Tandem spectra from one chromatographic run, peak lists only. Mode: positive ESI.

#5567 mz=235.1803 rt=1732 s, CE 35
86.0606 999
87.0483 56
166.0655 69

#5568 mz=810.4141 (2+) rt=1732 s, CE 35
666.0975 200
680.0876 744
681.1348 166
722.4257 106
723.0565 77
736.3748 857
737.1477 999
787.8175 135
788.5059 123
801.5364 111
802.1376 382
994.4528 79
1065.4381 116
1164.4299 273
1165.5360 187
1166.5342 74
1221.5280 109
1222.6238 74

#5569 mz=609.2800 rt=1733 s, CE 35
195.0539 194
196.1256 62
236.1892 79
237.1514 43
365.2056 66
366.2679 128
368.2353 83
369.1974 111
397.2363 644
398.2287 989
436.2444 99
437.1772 122
448.2141 775
449.2426 999
577.3258 70
578.3888 354
592.3164 55
593.1599 38

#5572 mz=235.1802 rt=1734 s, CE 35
86.0471 999
87.0624 63
166.0860 62

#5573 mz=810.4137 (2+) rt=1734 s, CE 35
666.1254 135
680.0518 487
680.9868 100
722.6432 133
736.6505 999
737.6199 203
787.7994 90
788.6499 133
793.7977 63
801.8383 283
802.4886 75
994.3721 49
1065.4219 80
1066.4584 46
1164.4639 215
1165.4966 103
1221.4775 77
1222.5679 46

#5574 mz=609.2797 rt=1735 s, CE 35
195.0699 170
196.1747 72
224.2420 38
236.1053 70
237.1619 40
365.1845 85
366.1691 143
368.1834 66
369.2093 112
397.2421 623
398.2634 999
436.2211 98
437.1417 155
448.2289 630
449.2020 999
577.3367 65
578.3187 347
592.2919 50

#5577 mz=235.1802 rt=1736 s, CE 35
86.0472 999
166.0616 64

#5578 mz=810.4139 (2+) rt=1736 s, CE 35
666.1195 115
680.0811 494
681.0319 95
722.3787 56
723.0083 97
736.5730 999
737.5526 230
788.0932 143
789.0722 52
801.7874 261
802.5854 71
1065.4475 87
1066.4397 46
1164.4976 199
1165.5234 109
1166.4915 47
1221.5117 70
1222.5079 62

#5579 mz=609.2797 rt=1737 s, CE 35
195.0877 180
196.1475 60
236.1731 90
237.1387 35
365.2612 105
366.2183 127
368.2316 96
369.2788 95
397.2435 698
398.2657 999
435.3655 41
436.2421 108
437.1655 112
448.2337 745
449.1797 982
577.1926 101
578.2608 329
592.2241 43

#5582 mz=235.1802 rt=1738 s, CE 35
86.0408 999
87.0842 66
166.1487 59

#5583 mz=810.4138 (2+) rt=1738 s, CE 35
666.0584 108
666.9908 39
679.8346 270
680.6395 275
722.6600 120
736.6028 999
737.6507 207
788.1797 158
793.1919 53
801.9156 287
994.3995 43
1065.4619 63
1066.5933 50
1164.4641 183
1165.4889 114
1166.5505 36
1221.5310 59
1222.5043 41

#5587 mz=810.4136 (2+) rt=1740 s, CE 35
666.0731 168
680.1271 709
681.1061 199
722.5732 177
736.3052 820
737.0347 999
737.9839 99
788.2209 264
793.2165 87
794.1279 59
801.9249 500
994.4106 77
1065.4375 112
1164.5044 310
1165.5359 170
1166.4817 63
1221.4924 133
1222.5510 75

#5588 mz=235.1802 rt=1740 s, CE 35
86.0094 999
87.0373 53
166.0498 59

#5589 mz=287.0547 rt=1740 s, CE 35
135.0949 121
137.0370 67
153.0032 999
154.0409 47
161.0879 142
179.0244 62
201.0657 34
203.0822 38
219.0879 44
227.0605 32
231.1599 56
241.1821 138
245.0568 131
259.1112 52
269.1393 155

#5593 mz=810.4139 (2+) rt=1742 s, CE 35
665.9067 109
666.5751 113
680.0295 738
681.0629 142
722.5886 177
736.4456 999
737.1234 658
738.1302 100
787.7992 164
788.5943 127
793.0639 112
802.0386 166
994.4615 80
1065.4104 116
1164.4480 262
1165.5435 170
1221.4524 113
1222.5354 78

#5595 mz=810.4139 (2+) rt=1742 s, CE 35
666.1257 141
679.8597 234
680.5584 481
723.0518 125
736.7078 999
737.4970 332
787.8876 51
788.5356 167
793.6819 84
801.8417 286
802.4505 399
1065.5066 79
1066.5015 77
1164.5593 149
1165.5065 208
1166.4526 61
1221.5132 64
1222.4836 86

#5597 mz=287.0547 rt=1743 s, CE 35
135.1237 122
137.0853 68
153.0136 999
153.9774 74
161.0308 122
178.9946 90
199.1115 31
202.9631 42
219.1320 79
227.1238 41
231.1830 53
241.0252 195
245.0640 157
259.1954 45
267.9590 45
269.2122 264
270.2765 53

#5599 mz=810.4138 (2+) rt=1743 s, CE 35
666.0900 130
679.8391 327
680.6688 326
722.3995 58
723.1065 98
736.6094 999
737.6419 180
787.8462 90
788.5700 101
793.3531 40
802.0203 123
994.4314 38
1065.4368 88
1066.4607 48
1164.4385 203
1165.5143 118
1221.4923 81
1222.5308 61

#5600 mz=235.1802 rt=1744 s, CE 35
86.0292 999
87.0545 58
166.1224 75

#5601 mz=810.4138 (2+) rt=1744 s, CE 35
665.8412 75
666.5539 149
680.1481 722
681.0104 144
722.6763 204
736.3690 574
737.0233 999
787.7512 72
788.3768 111
789.0462 73
801.8209 488
802.5406 328
1065.4208 100
1066.4490 87
1164.5189 244
1165.5026 200
1221.5361 101
1222.5996 103

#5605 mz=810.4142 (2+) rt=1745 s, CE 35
665.7873 105
666.4026 88
679.8726 515
680.5349 472
722.6130 198
736.3771 999
737.0587 880
738.0599 83
788.1326 218
793.2443 83
801.3903 70
802.0170 187
994.4031 79
1065.4226 132
1164.4419 262
1165.4813 202
1221.5182 119
1222.4828 75

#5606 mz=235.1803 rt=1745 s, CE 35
86.0545 999
87.0091 67
166.0683 66

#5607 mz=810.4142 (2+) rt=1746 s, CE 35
665.7547 62
666.4926 132
680.1713 630
681.0981 116
722.7526 156
736.2867 383
737.0255 999
788.1754 181
788.9877 68
794.0558 56
801.7718 331
802.4971 409
1065.5476 82
1066.5278 68
1164.4304 208
1165.4548 199
1221.4707 78
1222.5391 102

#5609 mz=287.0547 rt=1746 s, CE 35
135.0800 109
137.0966 92
152.9987 999
154.0877 79
161.0621 137
179.0901 52
201.0593 33
203.0547 59
219.1280 73
227.0477 50
231.2238 55
241.1094 171
245.1503 94
259.1406 75
269.2689 135
270.1534 30

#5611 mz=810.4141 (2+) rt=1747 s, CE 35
665.7823 77
666.5837 85
680.0802 518
681.0695 127
722.6525 123
736.5847 999
737.6069 159
788.0852 140
793.6725 67
801.7696 124
994.3823 47
1065.5232 71
1066.4054 51
1164.4065 198
1165.4890 135
1166.5134 45
1221.4760 81
1222.4963 57

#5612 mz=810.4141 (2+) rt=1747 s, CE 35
665.7766 72
666.5892 91
680.1050 499
681.1674 106
722.5350 72
723.2054 51
736.6016 999
737.5870 181
788.0867 136
793.5217 69
801.7955 260
802.5491 70
1065.5547 78
1066.5096 41
1164.4954 177
1165.4634 116
1221.4130 61
1222.5664 60

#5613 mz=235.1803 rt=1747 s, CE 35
86.0468 999
87.0992 440
151.1397 81
166.0927 569

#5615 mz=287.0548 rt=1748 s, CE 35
135.0503 154
137.0475 92
152.9683 999
153.9859 100
161.1001 161
179.0066 54
203.1492 43
219.1666 50
227.1335 35
231.1389 57
241.0971 207
245.0609 142
259.1024 62
269.1833 186
270.1342 34

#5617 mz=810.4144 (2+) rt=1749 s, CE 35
666.0856 148
680.0236 517
681.0359 100
722.3854 67
723.1473 86
736.6128 999
737.5643 157
788.1065 150
793.1103 59
801.4655 56
802.0695 89
994.3963 46
1065.4521 90
1066.5051 51
1164.4967 191
1165.5663 117
1221.4904 79
1222.4496 42

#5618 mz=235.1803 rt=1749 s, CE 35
86.0576 999
87.0575 61
166.0834 63

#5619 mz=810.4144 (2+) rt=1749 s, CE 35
666.2094 143
679.8051 157
680.5717 585
722.7632 121
736.7361 999
737.5298 382
788.2734 141
788.8787 81
793.6793 75
801.8629 274
802.4996 437
1065.4338 60
1066.4507 89
1164.4899 161
1165.5208 227
1166.5931 69
1221.3330 62
1222.4268 100

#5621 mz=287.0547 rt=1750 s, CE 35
135.0638 134
137.1116 119
153.0305 999
154.0691 61
161.0903 134
179.1272 61
203.0364 70
219.0504 72
227.1517 48
231.2075 39
241.0435 243
244.9315 220
246.1497 36
259.0101 85
268.0831 91
269.1384 224
270.0511 35
276.8557 37

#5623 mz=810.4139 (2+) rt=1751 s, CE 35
665.7946 108
666.5074 145
680.0696 846
680.9067 125
722.6198 186
736.3182 843
737.0212 999
738.0223 77
787.8723 194
788.6683 106
801.7448 217
994.3660 69
1065.3997 134
1066.4619 75
1164.4425 316
1165.4957 181
1221.4285 102
1222.5082 76

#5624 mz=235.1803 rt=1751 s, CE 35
86.0782 999
166.1671 51

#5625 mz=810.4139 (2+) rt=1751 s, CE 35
666.1379 160
679.7792 251
680.5282 620
722.7864 159
736.3857 546
737.1011 999
788.2734 162
789.0027 81
793.2707 57
802.1485 627
802.9023 85
1065.3904 90
1066.4559 95
1164.4370 224
1165.4531 230
1166.5825 74
1221.4397 65
1222.5312 105

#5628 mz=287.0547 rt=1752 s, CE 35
135.0431 119
136.9793 77
152.9957 999
154.0833 80
161.0483 150
179.1573 45
202.9936 73
219.1157 56
226.9813 42
231.1749 64
241.1931 160
245.0135 155
255.1387 37
258.1591 48
259.2173 70
268.1251 115
269.1284 276
270.1619 68

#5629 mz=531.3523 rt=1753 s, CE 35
223.1424 90
241.0236 470
441.3091 72
451.2729 92
459.2328 243
469.2214 86
477.2157 581
495.1864 999
512.5340 119
513.2336 768

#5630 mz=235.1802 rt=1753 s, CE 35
86.0713 999
87.0781 500
151.0477 78
166.0854 752

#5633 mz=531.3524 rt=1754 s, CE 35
223.0358 92
240.9977 435
433.3163 38
441.2303 69
451.3826 80
459.2137 266
469.2174 86
477.1918 608
495.1790 999
513.0862 812

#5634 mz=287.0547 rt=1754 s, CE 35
134.9978 99
137.1378 94
152.9991 999
154.0541 50
161.1174 148
179.1529 55
200.9112 59
202.9780 64
219.1174 70
227.1118 46
241.0668 257
242.1691 49
245.0575 205
255.1498 46
259.0879 52
268.2645 113
269.1838 367
270.2282 71

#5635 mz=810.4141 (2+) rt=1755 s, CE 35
666.0922 150
679.7637 282
680.5677 410
722.4554 75
723.1074 117
736.6884 999
737.5118 183
788.5311 159
793.6182 64
802.0579 657
803.0191 51
994.4792 53
1065.4421 75
1066.5056 62
1164.4529 189
1165.5081 179
1221.4366 76
1222.5526 70

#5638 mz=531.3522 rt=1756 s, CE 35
223.1891 69
240.9886 480
433.1003 36
441.3091 73
451.3963 89
459.2634 226
469.2372 72
477.2208 511
495.1824 999
513.0847 833

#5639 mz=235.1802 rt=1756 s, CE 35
86.0245 999
166.1035 60

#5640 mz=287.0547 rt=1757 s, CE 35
135.1372 56
137.0856 35
153.0413 465
154.1305 30
161.0126 61
179.0957 33
199.1643 15
203.0901 38
213.2020 17
219.1845 31
227.1006 25
231.1121 29
241.0753 98
245.1888 66
258.9985 31
268.2543 15
269.1244 97
287.0579 999

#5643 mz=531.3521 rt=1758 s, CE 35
223.0801 100
241.0236 478
433.1839 36
441.1871 89
451.3554 103
459.1954 272
469.2868 86
477.2058 606
495.1838 999
512.5840 260
513.2604 691
521.2879 34

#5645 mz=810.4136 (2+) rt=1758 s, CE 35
666.1391 142
679.7782 241
680.5287 410
722.6994 130
736.6964 999
737.5164 160
787.9036 62
788.6111 118
793.5502 61
801.8582 408
802.5269 305
1065.5078 71
1066.4502 64
1164.5272 166
1165.5127 173
1166.5430 51
1221.5319 60
1222.5015 78

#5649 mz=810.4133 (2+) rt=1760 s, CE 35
665.8620 125
666.6132 111
680.0624 802
681.1320 196
722.3809 120
723.1528 144
736.3911 942
737.0832 999
738.1063 102
787.7936 148
788.4251 124
793.6224 92
801.7455 360
802.5338 145
1065.4829 139
1164.4998 301
1165.4800 203
1221.4930 124

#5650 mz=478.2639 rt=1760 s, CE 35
144.9608 58
162.9972 194
271.0074 50
288.2783 53
288.9622 240
306.2601 132
307.0383 999
324.2985 64
324.9802 84
342.1429 42
441.3007 39
459.2510 104
460.4183 36

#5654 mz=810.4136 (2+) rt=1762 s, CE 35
665.8686 106
666.5746 121
680.0620 799
681.0513 184
722.6054 213
736.3259 999
737.0623 953
737.9898 106
787.8580 131
788.5953 136
793.5613 127
801.8052 400
802.5561 100
1065.4692 121
1164.4674 311
1165.5011 189
1221.4575 94
1222.4878 90

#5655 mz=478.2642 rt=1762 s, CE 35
144.8701 43
162.9635 196
270.8370 36
288.3516 66
289.1000 216
306.3099 228
306.9567 999
323.9826 41
324.9146 81
341.9697 49
459.2655 52

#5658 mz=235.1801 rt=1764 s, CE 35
86.0487 999
87.0332 70
166.0472 74

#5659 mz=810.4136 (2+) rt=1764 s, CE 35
666.1069 117
679.8558 312
680.5491 278
722.6199 120
736.6045 999
737.5165 239
788.1003 172
789.0341 50
793.7629 46
801.9915 275
994.4761 43
1065.4370 76
1066.4921 45
1164.4834 166
1165.4540 108
1166.5378 45
1221.4036 53
1222.4663 48

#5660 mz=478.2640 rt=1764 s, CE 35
144.9797 40
163.0429 202
271.0260 69
288.8834 240
306.2560 141
307.0235 999
324.8914 176
459.2106 36
460.2510 48

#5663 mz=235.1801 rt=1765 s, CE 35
86.0410 999
166.0351 58

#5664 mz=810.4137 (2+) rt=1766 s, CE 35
666.0826 107
679.8162 261
680.4222 224
681.0999 96
722.6369 118
736.5981 999
737.6054 178
788.1179 138
789.0179 41
793.1581 46
801.4929 60
802.1874 242
1065.4131 75
1066.5078 47
1164.4681 181
1165.5227 123
1221.4849 72
1222.5602 51

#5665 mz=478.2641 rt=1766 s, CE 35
163.0057 142
270.9719 46
289.1012 232
306.8833 999
324.6641 120
460.2610 45

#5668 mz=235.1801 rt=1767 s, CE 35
86.0057 999
87.0638 59
166.0796 65

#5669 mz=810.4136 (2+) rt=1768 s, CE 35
665.8765 131
666.5728 142
679.8306 486
680.5684 456
681.6748 67
722.6937 189
736.3915 901
737.1296 999
788.1086 232
793.6335 93
801.9128 434
994.3720 66
1065.4727 123
1066.4502 72
1164.4890 274
1165.5011 177
1221.5139 108
1222.5344 74

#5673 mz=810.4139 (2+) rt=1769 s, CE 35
666.0861 112
666.8890 38
679.8603 320
680.5433 307
722.6436 136
723.6506 41
727.7226 43
736.5887 999
737.6125 168
788.1181 192
793.2388 74
801.7989 150
994.5472 52
1065.4038 80
1066.4651 50
1164.5265 201
1165.5674 134
1221.6152 84

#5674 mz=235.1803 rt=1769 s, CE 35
86.0388 999
87.1057 57
166.0797 60

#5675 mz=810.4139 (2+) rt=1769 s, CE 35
666.0859 140
679.8122 263
680.4929 303
722.6541 123
736.5731 999
737.6810 212
788.1269 182
789.1232 42
793.4171 57
801.8338 273
802.5585 58
1065.4445 76
1066.4832 48
1164.4921 201
1165.5210 99
1166.4761 45
1221.5920 76
1222.5847 50

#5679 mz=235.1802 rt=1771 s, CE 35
86.0287 999
87.0494 67
166.1008 70

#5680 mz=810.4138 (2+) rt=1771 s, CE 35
665.8776 131
666.6279 130
680.1034 811
681.1588 181
722.3561 91
723.1298 142
736.4142 999
737.1631 978
788.1055 262
793.0803 80
793.9944 79
801.8165 463
802.5440 118
1065.4314 132
1066.4440 75
1164.4590 335
1165.4993 157
1221.4908 107

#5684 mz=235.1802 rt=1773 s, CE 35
86.0702 999
87.1217 61
166.0663 53

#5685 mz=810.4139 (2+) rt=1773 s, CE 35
665.8420 60
666.6216 91
679.8216 252
680.4935 303
722.4405 84
723.3444 78
736.6404 999
737.6602 199
788.1124 146
793.1255 55
801.7578 236
802.4991 70
1065.4705 79
1066.4464 46
1164.4854 176
1165.5052 111
1221.5554 72
1222.5377 51

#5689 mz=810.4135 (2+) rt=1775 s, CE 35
665.8390 65
666.4494 58
680.1016 526
681.1201 77
722.4141 87
723.1139 60
728.1644 48
736.5719 999
737.5508 195
788.0870 164
793.2363 65
801.7300 134
1065.4587 85
1066.4683 40
1164.4329 163
1165.4617 117
1166.4313 47
1221.5518 74

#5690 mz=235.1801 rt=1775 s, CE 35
86.0552 999
166.0909 55

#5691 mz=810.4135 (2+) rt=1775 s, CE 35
666.1316 127
680.0823 480
681.0373 112
722.6078 118
736.6009 999
737.6457 185
787.8475 88
788.6106 97
793.3603 50
801.4149 55
802.0178 264
994.4678 48
1065.4426 76
1066.5029 56
1164.5254 189
1165.5382 106
1221.5238 73
1222.5144 42

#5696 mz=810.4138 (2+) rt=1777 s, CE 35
666.0786 98
680.0468 442
681.0392 105
722.6722 127
727.6083 34
736.6149 999
737.6186 172
787.7982 76
788.5539 102
793.4530 36
801.7854 216
802.5236 65
1065.4214 88
1066.5215 51
1164.4219 171
1165.4590 88
1221.4634 76
1222.5029 50

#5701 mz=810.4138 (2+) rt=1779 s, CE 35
665.8754 80
666.6114 72
679.8008 268
680.5225 292
722.6783 142
728.2722 41
736.5980 999
737.5731 193
788.1747 164
793.6988 68
801.9686 311
1065.4998 83
1066.5088 56
1164.5129 195
1165.5261 114
1166.5601 43
1221.4421 79
1222.5039 48

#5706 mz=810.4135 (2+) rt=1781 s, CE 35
665.9001 93
666.6456 125
680.1129 770
680.9632 160
722.5995 250
723.6791 73
736.3288 953
737.1595 999
787.8400 157
788.7166 169
793.1966 79
801.7527 396
802.6398 115
994.4778 84
1065.4364 139
1164.5039 307
1165.5449 179
1221.5962 112

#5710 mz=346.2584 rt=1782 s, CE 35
155.0717 224
172.9103 999
212.9832 258
275.2505 390
293.1535 750
310.3485 214
311.0726 879
327.2989 52
328.1946 36
329.2296 37

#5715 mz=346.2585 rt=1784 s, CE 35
155.0401 215
172.9688 999
213.1103 147
275.2148 307
293.0744 583
310.9490 778
328.1342 42

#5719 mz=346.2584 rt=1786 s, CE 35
155.0641 187
172.9098 999
213.1029 113
275.2088 261
293.1824 510
309.8318 50
311.0453 585

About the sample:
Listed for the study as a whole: Jatropha curcas, blank sample
Mass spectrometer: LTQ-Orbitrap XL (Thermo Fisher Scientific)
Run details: organism: Jatropha curcas; isolate: KDRI2022_SE15_JC0001; tissue: fruit; dev stage: stage 1 (female flower-buds)
Title: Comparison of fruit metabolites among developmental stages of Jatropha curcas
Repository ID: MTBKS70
